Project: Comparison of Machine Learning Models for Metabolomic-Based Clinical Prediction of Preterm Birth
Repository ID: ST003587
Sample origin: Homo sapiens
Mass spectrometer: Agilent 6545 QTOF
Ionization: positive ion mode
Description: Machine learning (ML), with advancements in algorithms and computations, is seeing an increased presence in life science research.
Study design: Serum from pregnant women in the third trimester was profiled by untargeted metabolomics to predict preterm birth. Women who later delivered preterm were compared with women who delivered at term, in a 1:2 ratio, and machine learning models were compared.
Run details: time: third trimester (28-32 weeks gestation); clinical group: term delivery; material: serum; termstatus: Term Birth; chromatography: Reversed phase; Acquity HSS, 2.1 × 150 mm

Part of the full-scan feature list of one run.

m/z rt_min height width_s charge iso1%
156.138 1.03 1.0e3 9 - -
110.071 1.03 8.6e2 9 - -
137.046 1.03 8.3e2 10 - -
128.070 1.03 6.5e2 13 - -
172.040 1.03 6.5e2 7 - -
174.113 1.03 6.1e2 6 - -
152.069 1.03 5.8e2 11 - -
187.109 1.03 5.4e2 7 - -
226.068 1.03 5.1e2 9 - -
174.094 1.03 5.1e2 7 - -
182.081 1.03 2.1e3 9 - -
188.128 1.03 1.5e3 9 - -
219.083 1.03 9.9e2 9 - -
202.108 1.03 9.6e2 8 - -
133.031 1.03 7.2e2 8 - -
226.114 1.03 6.2e2 6 - -
242.101 1.03 6.0e2 8 - -
245.099 1.03 5.4e2 10 - -
217.154 1.03 5.2e2 8 - -
171.076 1.03 5.1e2 4 - -
126.055 1.04 2.4e3 10 - -
240.083 1.04 1.4e3 9 - -
172.096 1.04 1.0e3 8 - -
156.063 1.04 1.0e3 8 - -
209.089 1.04 7.4e2 8 - -
184.058 1.04 6.6e2 12 - -
90.054 1.04 5.0e2 14 - -
150.058 1.04 2.5e3 9 - -
216.097 1.04 1.6e3 8 - -
160.097 1.04 1.1e3 9 - -
173.042 1.04 8.0e2 9 - -
204.123 1.04 6.7e2 10 - -
230.063 1.04 6.2e2 10 - -
200.089 1.04 6.1e2 13 - -
260.113 1.05 2.1e3 12 - -
217.068 1.05 1.4e3 11 - -
190.107 1.05 1.3e3 10 - -
188.092 1.05 7.5e2 11 - -
244.079 1.05 5.9e2 9 - -
261.093 1.05 5.4e2 11 - -
146.081 1.05 5.2e2 10 - -
231.083 1.05 1.7e3 11 - -
186.112 1.05 1.4e3 8 - -
262.127 1.05 9.7e2 9 - -
249.036 1.05 6.7e2 13 - -
324.128 1.05 6.6e2 7 - -
205.048 1.05 5.9e2 3 - -
192.086 1.06 2.5e3 11 - -
220.117 1.06 1.4e3 8 - -
108.044 1.06 8.4e2 8 - -
140.031 1.06 6.6e2 11 - -
187.089 1.06 6.2e2 8 - -
127.047 1.07 2.4e3 9 - -
217.118 1.07 9.5e2 8 - -
104.070 1.07 5.2e2 11 - -
289.088 1.07 1.0e3 10 - -
134.026 1.07 8.2e2 10 - -
203.088 1.09 5.3e2 5 - -
213.036 1.09 2.3e3 6 - -
228.083 1.09 1.3e3 10 - -
70.065 1.10 8.1e2 11 - -
276.142 1.10 4.9e2 7 - -
93.054 1.12 5.2e2 16 - -
294.153 1.12 9.1e2 10 - -
219.046 1.12 4.8e2 17 - -
156.064 1.13 5.5e2 2 - -
87.099 1.13 5.1e2 3 - -
153.065 1.13 9.0e2 8 - -
175.048 1.13 7.9e2 9 - -
100.075 1.13 5.6e2 9 - -
98.984 1.14 1.3e3 8 - -
86.096 1.14 3.3e3 7 - -
90.091 1.14 1.4e3 17 - -
89.071 1.14 5.2e2 5 - -
154.047 1.15 2.2e3 9 - -
215.052 1.15 1.1e3 8 - -
202.059 1.15 7.5e2 8 - -
223.049 1.16 1.1e3 9 - -
156.036 1.16 1.8e3 9 - -
131.929 1.17 1.3e3 9 - -
182.950 1.18 1.1e3 8 - -
114.025 1.18 1.3e3 7 - -
113.030 1.18 1.2e3 6 - -
94.017 1.18 6.4e2 7 - -
103.022 1.19 2.9e3 7 - -
209.060 1.19 2.4e3 7 - -
194.556 1.19 9.0e2 14 - -
172.956 1.19 6.0e2 8 - -
158.050 1.20 1.4e3 6 - -
88.932 1.20 5.1e2 7 - -
111.020 1.20 5.0e2 6 - -
81.009 1.20 1.1e3 7 - -
120.014 1.20 1.0e3 6 - -
147.030 1.20 5.4e2 8 - -
112.530 1.21 3.4e3 7 - -
238.013 1.21 2.2e3 7 - -
104.039 1.21 1.3e3 7 - -
85.498 1.21 7.8e2 6 - -
164.920 1.21 6.7e2 7 - -
157.083 1.21 5.4e2 8 - -
94.504 1.21 1.5e3 7 - -
193.997 1.21 1.0e3 6 - -
321.015 1.21 7.2e2 7 - -
241.141 1.21 4.9e2 5 - -
158.962 1.22 8.3e2 3 - -
132.004 1.22 5.8e2 4 - -
145.047 1.22 5.2e2 5 - -
86.517 1.23 1.4e3 4 - -
136.047 1.23 1.2e3 2 - -
286.043 1.23 1.1e3 5 - -
89.507 1.23 1.0e3 4 - -
192.979 1.23 2.9e3 5 - -
66.004 1.23 1.8e3 5 - -
72.937 1.23 1.3e3 6 - -
188.000 1.23 1.1e3 6 - -
137.019 1.23 7.7e2 5 - -
191.971 1.23 5.6e2 5 - -
270.107 1.24 7.5e2 6 - -
108.044 1.24 8.0e2 2 - -
149.046 1.24 6.8e2 3 - -
172.060 1.24 5.0e2 4 - -
135.003 1.25 3.3e3 9 - -
219.083 1.25 2.2e3 7 - -
196.041 1.25 1.4e3 5 - -
313.079 1.25 1.2e3 8 - -
162.017 1.25 1.0e3 8 - -
140.031 1.25 9.9e2 4 - -
315.001 1.25 5.6e2 5 - -
248.079 1.25 5.6e2 3 - -
214.141 1.25 5.2e2 5 - -
205.068 1.25 3.1e3 4 1 8
284.169 1.25 1.9e3 2 1 15
156.063 1.25 1.2e3 7 - -
172.040 1.25 1.2e3 7 - -
143.032 1.25 1.1e3 11 - -
230.063 1.25 1.1e3 3 - -
176.549 1.25 9.1e2 6 - -
391.075 1.25 8.9e2 6 - -
273.093 1.25 8.8e2 8 - -
308.132 1.25 8.7e2 4 - -
247.129 1.25 8.0e2 3 - -
244.080 1.25 6.8e2 13 - -
217.124 1.25 6.0e2 3 - -
102.091 1.25 6.0e2 4 - -
167.089 1.25 5.6e2 3 - -
339.138 1.25 5.1e2 2 - -
211.068 1.25 4.8e2 4 - -
311.195 1.26 2.7e3 4 1 22
156.076 1.26 2.5e3 3 - -
302.120 1.26 2.1e3 4 1 18
204.064 1.26 1.9e3 4 - -
102.055 1.26 1.2e3 3 - -
267.057 1.26 1.1e3 3 - -
254.123 1.26 1.1e3 3 - -
156.102 1.26 1.1e3 4 - -
204.086 1.26 9.3e2 3 - -
184.107 1.26 9.3e2 4 - -
287.650 1.26 9.1e2 3 - -
200.125 1.26 9.0e2 4 - -
234.097 1.26 8.7e2 3 - -
119.036 1.26 8.7e2 5 - -
171.112 1.26 8.4e2 4 - -
116.106 1.26 8.4e2 3 - -
259.128 1.26 8.2e2 3 - -
174.077 1.26 8.0e2 4 - -
248.112 1.26 7.9e2 3 - -
110.070 1.26 7.9e2 4 - -
227.103 1.26 7.6e2 3 - -
260.043 1.26 6.7e2 5 - -
128.106 1.26 6.5e2 4 - -
222.096 1.26 6.2e2 3 - -
233.148 1.26 6.1e2 4 - -
176.127 1.26 5.8e2 4 - -
231.135 1.26 5.7e2 3 - -
282.118 1.26 5.7e2 4 - -
219.133 1.26 5.4e2 3 - -
196.096 1.26 5.4e2 4 - -
181.099 1.26 5.2e2 4 - -
142.086 1.26 5.1e2 3 - -
249.096 1.26 5.0e2 3 - -
337.061 1.26 5.0e2 2 - -
215.175 1.26 3.5e3 3 1 14
186.112 1.26 3.4e3 3 - -
95.049 1.26 3.2e3 3 - -
148.096 1.26 3.2e3 4 - -
260.111 1.26 3.1e3 3 1 20
214.068 1.26 3.0e3 9 - -
172.096 1.26 3.0e3 3 - -
344.132 1.26 2.7e3 3 1 20
153.065 1.26 2.6e3 4 - -
176.091 1.26 2.5e3 3 1 13
241.154 1.26 2.5e3 7 1 16
104.052 1.26 2.4e3 3 - -
180.101 1.26 2.2e3 4 - -
215.138 1.26 2.2e3 4 - -
153.040 1.26 2.1e3 3 - -
158.117 1.26 2.0e3 3 - -
198.112 1.26 2.0e3 4 - -
128.070 1.26 2.0e3 3 - -
318.118 1.26 1.9e3 2 1 18
110.059 1.26 1.8e3 4 - -
190.053 1.26 1.8e3 3 - -
126.066 1.26 1.8e3 3 - -
232.117 1.26 1.7e3 3 - -
166.085 1.26 1.6e3 4 - -
171.148 1.26 1.5e3 4 - -
216.122 1.26 1.4e3 3 - -
152.069 1.26 1.4e3 4 - -
312.110 1.26 1.2e3 3 - -
114.054 1.26 1.2e3 3 - -
328.221 1.26 1.2e3 4 - -
242.101 1.26 1.1e3 4 - -
299.195 1.26 1.1e3 3 - -
203.138 1.26 1.1e3 3 - -
170.081 1.26 1.0e3 4 - -
191.019 1.26 1.0e3 3 - -
230.138 1.26 1.0e3 4 - -
84.044 1.26 9.8e2 3 - -
231.046 1.26 9.4e2 4 - -
234.132 1.26 9.1e2 4 - -
357.164 1.26 8.4e2 2 - -
246.140 1.26 7.6e2 3 - -
292.137 1.26 7.5e2 3 - -
381.135 1.26 7.5e2 3 - -
324.127 1.26 7.4e2 4 - -
323.027 1.26 7.3e2 5 - -
228.122 1.26 7.3e2 3 - -
194.618 1.26 7.2e2 3 - -
246.099 1.26 7.1e2 4 - -
386.199 1.26 7.0e2 2 - -
206.101 1.26 6.9e2 3 - -
162.076 1.26 6.5e2 3 - -
96.044 1.26 6.2e2 4 - -
142.122 1.26 6.0e2 5 - -
288.146 1.26 5.8e2 3 - -
157.097 1.26 5.7e2 4 - -
125.071 1.26 5.3e2 4 - -
309.164 1.26 5.1e2 2 - -
310.145 1.26 5.1e2 3 - -
186.148 1.27 3.5e3 4 1 11
276.215 1.27 2.5e3 4 1 14
152.031 1.27 2.0e3 3 - -
204.123 1.27 2.0e3 4 - -
244.126 1.27 1.8e3 3 - -
102.127 1.27 1.8e3 4 - -
89.070 1.27 1.7e3 5 - -
124.075 1.27 1.7e3 5 - -
260.159 1.27 1.6e3 3 - -
175.110 1.27 1.6e3 3 - -
261.093 1.27 1.6e3 8 - -
160.097 1.27 1.5e3 4 - -
160.107 1.27 1.5e3 3 - -
214.107 1.27 1.3e3 4 - -
206.138 1.27 1.3e3 4 - -
138.091 1.27 1.3e3 6 - -
284.098 1.27 1.2e3 3 - -
100.075 1.27 1.2e3 4 - -
146.091 1.27 1.2e3 3 - -
139.075 1.27 1.1e3 4 - -
201.122 1.27 1.1e3 3 - -
172.133 1.27 1.1e3 4 - -
230.111 1.27 1.0e3 2 - -
222.132 1.27 9.8e2 4 - -
227.138 1.27 9.5e2 3 - -
310.221 1.27 9.5e2 3 - -
124.086 1.27 9.4e2 4 - -
250.127 1.27 9.1e2 4 - -
210.110 1.27 8.6e2 6 - -
318.078 1.27 8.1e2 3 - -
146.081 1.27 8.0e2 3 - -
388.227 1.27 7.9e2 2 - -
326.242 1.27 7.8e2 3 - -
226.068 1.27 7.5e2 10 - -
174.992 1.27 7.2e2 6 - -
275.072 1.27 7.1e2 4 - -
269.159 1.27 7.0e2 4 - -
326.122 1.27 6.6e2 3 - -
98.096 1.27 6.2e2 3 - -
179.117 1.27 5.9e2 5 - -
56.049 1.27 5.8e2 3 - -
405.024 1.27 5.7e2 3 - -
325.141 1.27 5.6e2 3 - -
152.107 1.27 5.6e2 5 - -
111.054 1.27 5.5e2 6 - -
326.179 1.27 4.9e2 3 - -
126.026 1.27 4.8e2 5 - -
226.107 1.28 2.4e3 3 - -
236.998 1.28 1.6e3 5 - -
299.028 1.28 1.4e3 4 - -
316.135 1.28 1.4e3 5 1 24
146.117 1.28 1.4e3 3 - -
247.078 1.28 1.1e3 8 - -
185.164 1.28 9.5e2 3 - -
305.082 1.28 8.8e2 3 - -
337.145 1.28 8.1e2 5 - -
130.525 1.28 6.0e2 7 - -
245.150 1.28 5.9e2 4 - -
324.164 1.28 5.8e2 4 - -
114.091 1.28 5.8e2 5 - -
243.141 1.28 5.2e2 5 - -
270.091 1.28 5.0e2 6 - -
170.117 1.28 4.9e2 4 - -
245.099 1.28 2.6e3 8 - -
184.058 1.28 1.1e3 8 - -
305.119 1.28 1.1e3 4 - -
269.185 1.28 8.3e2 6 - -
132.065 1.28 6.1e2 4 - -
218.174 1.28 6.1e2 3 - -
218.137 1.28 6.0e2 3 - -
221.032 1.29 2.2e3 7 - -
209.089 1.29 1.3e3 8 - -
212.089 1.29 9.2e2 10 - -
268.139 1.29 8.5e2 4 - -
263.108 1.29 7.0e2 6 - -
214.124 1.29 6.5e2 4 - -
277.088 1.29 5.4e2 4 - -
269.087 1.29 2.9e3 6 - -
307.185 1.29 1.0e3 4 - -
233.099 1.29 8.8e2 8 - -
289.088 1.30 1.3e3 11 - -
175.047 1.30 6.9e2 10 - -
292.072 1.30 5.9e2 11 - -
159.063 1.31 1.8e3 7 - -
115.075 1.31 5.8e2 6 - -
154.084 1.31 1.5e3 9 - -
337.040 1.32 1.7e3 13 - -
262.095 1.32 5.7e2 8 - -
201.073 1.33 1.2e3 16 - -
176.066 1.34 7.2e2 7 - -
200.089 1.34 2.5e3 7 - -
244.993 1.35 1.8e3 13 - -
213.036 1.35 1.3e3 5 - -
216.049 1.37 6.8e2 9 - -
161.029 1.38 5.0e2 20 - -
156.036 1.38 4.9e2 12 - -
136.047 1.40 5.1e2 11 - -
112.530 1.41 2.0e3 14 - -
259.024 1.42 9.7e2 13 - -
112.990 1.42 9.6e2 12 - -
186.037 1.42 5.4e2 6 - -
120.014 1.42 4.9e2 10 - -
269.053 1.42 3.2e3 11 1 11
85.498 1.42 5.2e2 11 - -
198.989 1.43 5.2e2 7 - -
94.504 1.44 1.4e3 11 - -
321.015 1.44 5.3e2 14 - -
137.019 1.44 9.9e2 9 - -
158.051 1.44 8.2e2 9 - -
114.025 1.44 7.7e2 11 - -
191.971 1.44 7.0e2 11 - -
286.043 1.45 8.7e2 11 - -
188.000 1.45 1.0e3 14 - -
72.937 1.46 1.5e3 14 - -
117.054 1.46 9.9e2 6 - -
163.017 1.46 5.9e2 8 - -
104.039 1.47 6.9e2 12 - -
219.017 1.47 6.1e2 6 - -
86.517 1.48 2.5e3 11 - -
143.117 1.48 6.3e2 13 - -
311.064 1.48 5.1e2 7 - -
158.003 1.49 5.6e2 12 - -
90.507 1.49 5.1e2 13 - -
88.932 1.50 8.5e2 12 - -
175.059 1.50 5.8e2 7 - -
228.083 1.50 1.9e3 13 - -
224.127 1.50 4.8e2 12 - -
208.058 1.51 5.3e2 6 - -
249.027 1.52 1.2e3 5 - -
277.146 1.52 5.7e2 11 - -
154.047 1.52 3.5e3 5 - -
215.088 1.52 3.4e3 6 - -
114.066 1.52 4.8e2 8 - -
201.030 1.53 1.5e3 5 - -
162.998 1.53 9.2e2 5 - -
176.030 1.53 9.1e2 5 - -
250.104 1.53 9.3e2 5 - -
316.135 1.55 2.3e3 6 - -
164.920 1.55 9.1e2 7 - -
179.048 1.55 6.1e2 4 - -
327.094 1.55 2.5e3 8 1 14
191.023 1.55 2.4e3 7 - -
232.025 1.55 5.2e2 8 - -
107.966 1.55 5.0e2 18 - -
361.076 1.56 5.3e2 6 - -
142.938 1.56 5.1e2 11 - -
366.141 1.56 1.4e3 5 - -
262.095 1.56 1.1e3 7 - -
312.119 1.56 6.8e2 6 - -
388.124 1.56 5.1e2 4 - -
154.084 1.57 3.1e3 5 - -
261.093 1.57 2.1e3 10 - -
339.095 1.57 2.0e3 5 - -
285.177 1.57 9.3e2 3 - -
206.994 1.57 8.2e2 6 - -
393.189 1.57 6.5e2 5 - -
302.093 1.57 6.4e2 5 - -
405.189 1.57 5.2e2 3 - -
329.141 1.57 5.1e2 4 - -
189.007 1.57 1.5e3 7 - -
251.020 1.57 1.2e3 7 - -
